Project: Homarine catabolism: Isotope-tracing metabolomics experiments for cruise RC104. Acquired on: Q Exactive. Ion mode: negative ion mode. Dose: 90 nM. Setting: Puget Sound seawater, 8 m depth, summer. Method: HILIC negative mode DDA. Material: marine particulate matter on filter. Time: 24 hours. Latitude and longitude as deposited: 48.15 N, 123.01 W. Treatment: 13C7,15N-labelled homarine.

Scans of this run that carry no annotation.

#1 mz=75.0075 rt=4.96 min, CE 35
mz,intensity
55.2296,35
59.6918,35
59.9661,284
61.6519,33
70.2801,29
73.3596,35
75.0076,999

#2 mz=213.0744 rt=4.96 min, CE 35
mz,intensity
63.9612,93
64.9691,201
65.9684,12
66.9649,9
92.0494,30
93.0528,32
136.0428,25
137.0464,18
141.0006,33
142.0042,48
146.0965,8
147.0999,66
148.1123,12
149.1155,118
156.0115,17
157.0153,21
213.0781,999

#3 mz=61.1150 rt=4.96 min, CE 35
mz,intensity
60.9920,999

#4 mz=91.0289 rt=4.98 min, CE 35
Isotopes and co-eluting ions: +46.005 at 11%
mz,intensity
50.0024,251
59.9661,45
64.0055,20
64.0181,55
74.9896,315
75.9610,64
91.0290,999

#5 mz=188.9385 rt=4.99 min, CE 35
mz,intensity
56.9946,851
59.9841,173
82.0399,23
82.9528,35
106.0397,35
147.0665,23
153.0186,26
162.9592,57
188.9387,999

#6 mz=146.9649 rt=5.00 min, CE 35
mz,intensity
61.9871,999
65.0133,11
79.9786,11
87.0074,25
92.0403,11
101.9860,10
105.0447,21
119.0242,20
146.9652,11

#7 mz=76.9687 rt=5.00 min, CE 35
mz,intensity
59.9661,42
59.9841,47
76.9688,999

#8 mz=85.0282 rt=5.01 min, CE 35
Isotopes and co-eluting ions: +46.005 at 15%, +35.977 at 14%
mz,intensity
68.9551,741
85.0283,999

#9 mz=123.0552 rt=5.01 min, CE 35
mz,intensity
50.9413,82
56.9946,506
58.0286,177
59.9839,168
60.9918,112
65.0131,100
81.0446,941
82.0286,198
95.0128,108
123.0553,999

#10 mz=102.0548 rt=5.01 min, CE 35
mz,intensity
54.0032,56
61.9872,478
69.9324,63
73.0283,515
78.0871,61
102.0549,999

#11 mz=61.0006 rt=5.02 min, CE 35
mz,intensity
60.9919,999

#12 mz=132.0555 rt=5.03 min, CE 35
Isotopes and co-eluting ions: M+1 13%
mz,intensity
51.8975,68
64.0181,99
64.0745,79
65.0135,76
67.0289,639
77.0133,173
81.0446,206
83.9661,81
91.0289,999
93.0001,127
95.0729,74
105.0447,236
106.0682,77
132.0556,791

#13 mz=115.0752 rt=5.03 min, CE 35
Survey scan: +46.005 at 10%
mz,intensity
66.8890,50
71.0126,82
71.0490,726
73.0395,140
97.0282,97
115.0754,999

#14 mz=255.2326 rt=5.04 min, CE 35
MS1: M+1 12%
mz,intensity
255.2329,999

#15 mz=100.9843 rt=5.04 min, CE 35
mz,intensity
56.9945,999
58.0286,545
58.9232,267
60.9919,663
65.9773,225
66.9792,235
69.9727,255
72.9095,251

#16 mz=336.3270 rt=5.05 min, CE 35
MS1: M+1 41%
mz,intensity
56.9125,21
58.0286,43
75.8935,17
106.9222,16
200.1977,18
209.9644,17
218.1307,45
218.1437,53
250.3134,17
254.9069,27
270.8256,18
270.9518,16
274.8810,30
284.9778,18
302.0168,21
302.0328,26
318.8886,35
336.3274,999

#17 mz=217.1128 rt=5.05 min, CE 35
mz,intensity
69.8787,282
72.9298,321
72.9491,275
116.9333,315
126.9600,343
129.1029,259
145.0119,434
173.0926,616
187.1082,999

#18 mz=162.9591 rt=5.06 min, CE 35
mz,intensity
50.9374,18
56.9946,999
61.9872,86
65.0133,19
75.0077,19
78.9178,21
80.9157,21
82.0398,64
95.0603,24
96.9870,24
100.9845,20
120.0555,37
121.0509,324
122.9665,386
135.0440,27
136.0507,68
140.9772,235
146.0347,21
162.9590,87

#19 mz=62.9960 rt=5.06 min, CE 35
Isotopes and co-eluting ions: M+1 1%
mz,intensity
62.9961,999

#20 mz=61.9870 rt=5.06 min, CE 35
mz,intensity
61.9872,999
61.9952,303

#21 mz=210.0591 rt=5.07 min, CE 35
mz,intensity
63.9612,119
64.9690,131
69.9013,11
91.0415,17
92.0493,59
102.9053,11
128.1659,11
134.0270,18
141.0005,679
146.0967,21
156.0116,545
183.0666,17
184.1777,11
210.0589,999

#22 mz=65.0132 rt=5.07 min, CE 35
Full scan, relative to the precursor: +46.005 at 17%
mz,intensity
62.9158,8
65.0133,999

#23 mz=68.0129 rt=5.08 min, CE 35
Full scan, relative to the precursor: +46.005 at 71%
mz,intensity
50.0024,340
51.8212,15
52.8152,14
55.7594,19
58.3157,15
65.9974,29
68.0130,999

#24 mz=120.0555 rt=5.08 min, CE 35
mz,intensity
61.9871,38
79.0289,33
84.0548,31
93.0079,27
103.9189,27
120.0557,999

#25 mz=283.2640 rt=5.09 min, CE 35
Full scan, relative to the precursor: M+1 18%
mz,intensity
283.2643,999

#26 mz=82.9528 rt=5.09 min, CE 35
mz,intensity
66.9580,50
82.9530,999

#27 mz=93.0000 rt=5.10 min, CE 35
mz,intensity
59.9662,27
65.0133,21
65.0385,15
65.9973,8
73.0103,35
74.9896,203
75.9610,31
76.9688,27
93.0001,999

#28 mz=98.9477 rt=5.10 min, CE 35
mz,intensity
53.0778,5
82.9529,18
83.1139,6
98.9478,999

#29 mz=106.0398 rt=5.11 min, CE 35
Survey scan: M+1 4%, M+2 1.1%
mz,intensity
59.9953,68
64.0181,84
65.0133,143
69.8893,10
69.8967,8
72.9099,7
103.9191,12
106.0399,999

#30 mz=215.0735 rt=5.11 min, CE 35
mz,intensity
64.9690,6
65.9570,109
66.9649,190
81.9518,6
92.0493,25
93.0526,36
138.0385,26
139.0421,15
142.9964,35
143.0050,6
143.9998,51
144.0080,35
147.0999,87
149.1155,131
153.0912,10
158.0075,12
159.0110,24
171.0194,8
171.1019,33
215.0736,999

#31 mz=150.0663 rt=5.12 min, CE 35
mz,intensity
67.0290,999
69.9452,193
70.8788,152
72.9291,159
79.1110,134
81.0446,285
82.0286,239
91.0290,420
105.9230,198
108.0556,905
109.0395,766
123.0189,224
136.0159,193
150.0664,709

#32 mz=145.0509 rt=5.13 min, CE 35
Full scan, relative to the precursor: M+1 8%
mz,intensity
60.0917,72
97.9463,118
100.9246,106
118.0399,999
145.0508,415

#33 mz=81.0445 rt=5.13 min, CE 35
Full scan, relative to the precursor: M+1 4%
mz,intensity
53.9702,5
64.0180,54
65.0133,191
81.0446,999

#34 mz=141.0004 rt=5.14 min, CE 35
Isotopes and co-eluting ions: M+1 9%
mz,intensity
63.9612,845
74.9927,344
93.0332,143
141.0007,999

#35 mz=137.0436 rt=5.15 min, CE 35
mz,intensity
64.0685,47
65.9973,112
77.9605,48
93.0335,67
93.0447,75
103.9191,66
108.0206,100
108.0324,73
108.0387,84
109.0294,60
109.0357,220
110.0389,48
133.8886,49
137.0437,999

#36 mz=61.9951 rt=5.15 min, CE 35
mz,intensity
61.9872,999
61.9952,298

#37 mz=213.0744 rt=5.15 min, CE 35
mz,intensity
63.9613,100
64.9691,202
65.9684,14
66.9648,7
92.0494,30
93.0527,35
136.0429,27
137.0462,18
141.0007,38
142.0043,49
146.0965,10
147.1000,76
148.1124,15
149.1156,117
156.0117,15
157.0153,21
213.0781,999

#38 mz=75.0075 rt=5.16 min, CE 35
mz,intensity
55.3718,43
59.9661,923
61.0247,37
63.5082,43
66.9584,37
68.0473,40
69.1395,38
72.8485,40
72.9146,53
72.9918,45
75.0076,999

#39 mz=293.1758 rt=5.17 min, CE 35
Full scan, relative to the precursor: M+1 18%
mz,intensity
50.0316,15
61.9872,100
63.9756,14
66.9598,14
71.0127,71
79.9563,23
96.9589,39
97.0771,16
146.9653,50
174.1477,16
192.1151,37
193.1595,27
200.0239,16
205.1231,17
216.1119,16
218.0953,16
219.2332,34
219.2453,25
220.1466,415
221.1544,999
236.1053,892
269.1384,17
293.1773,318

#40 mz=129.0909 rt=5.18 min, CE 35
mz,intensity
57.9467,178
58.0668,168
85.0283,607
100.9739,192
101.0231,207
103.9193,176
129.0911,999

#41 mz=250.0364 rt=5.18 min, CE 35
mz,intensity
53.6661,177
56.7151,187
72.7786,197
72.8107,188
103.2187,209
109.4593,192
112.5129,189
112.7200,193
117.7086,183
140.5379,192
166.0532,999
180.2884,204
201.5270,234
216.2593,214
218.3903,530
218.4026,374
224.4966,205

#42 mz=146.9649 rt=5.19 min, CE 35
mz,intensity
61.9872,999
69.9663,11
91.0291,19
92.0961,12
105.0448,12
119.0241,27
120.0558,14

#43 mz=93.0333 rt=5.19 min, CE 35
mz,intensity
59.9661,33
65.0133,19
65.0384,20
65.9974,10
73.0103,34
74.9896,283
75.9609,32
76.9688,37
93.0334,999

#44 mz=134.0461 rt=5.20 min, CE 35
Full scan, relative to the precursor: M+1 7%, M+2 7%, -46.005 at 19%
mz,intensity
65.0133,9
92.0242,43
107.0351,198
134.0462,999

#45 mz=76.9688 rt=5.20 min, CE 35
mz,intensity
59.9661,37
59.9841,29
76.9688,999

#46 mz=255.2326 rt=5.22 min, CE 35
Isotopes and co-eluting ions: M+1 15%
mz,intensity
255.2328,999

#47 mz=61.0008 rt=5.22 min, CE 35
mz,intensity
60.9919,999

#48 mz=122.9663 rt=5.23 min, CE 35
mz,intensity
56.9946,652
58.0286,169
58.9996,148
59.9841,254
65.0135,160
69.9184,140
81.0446,999
82.0286,380
108.0789,151
113.0755,149

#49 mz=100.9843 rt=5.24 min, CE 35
mz,intensity
56.9946,999
58.0286,344
60.9919,309
61.9872,369
75.0129,173
84.9500,299
96.8767,190

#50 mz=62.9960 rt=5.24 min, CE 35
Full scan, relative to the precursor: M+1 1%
mz,intensity
62.9961,999

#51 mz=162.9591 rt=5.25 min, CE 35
mz,intensity
56.9946,999
61.9872,76
71.0437,16
75.0076,24
76.0699,16
82.0400,26
118.9916,22
120.0439,19
121.0510,176
122.9666,422
130.1323,19
135.0442,25
136.0509,29
137.1138,16
140.9772,304
162.9594,109
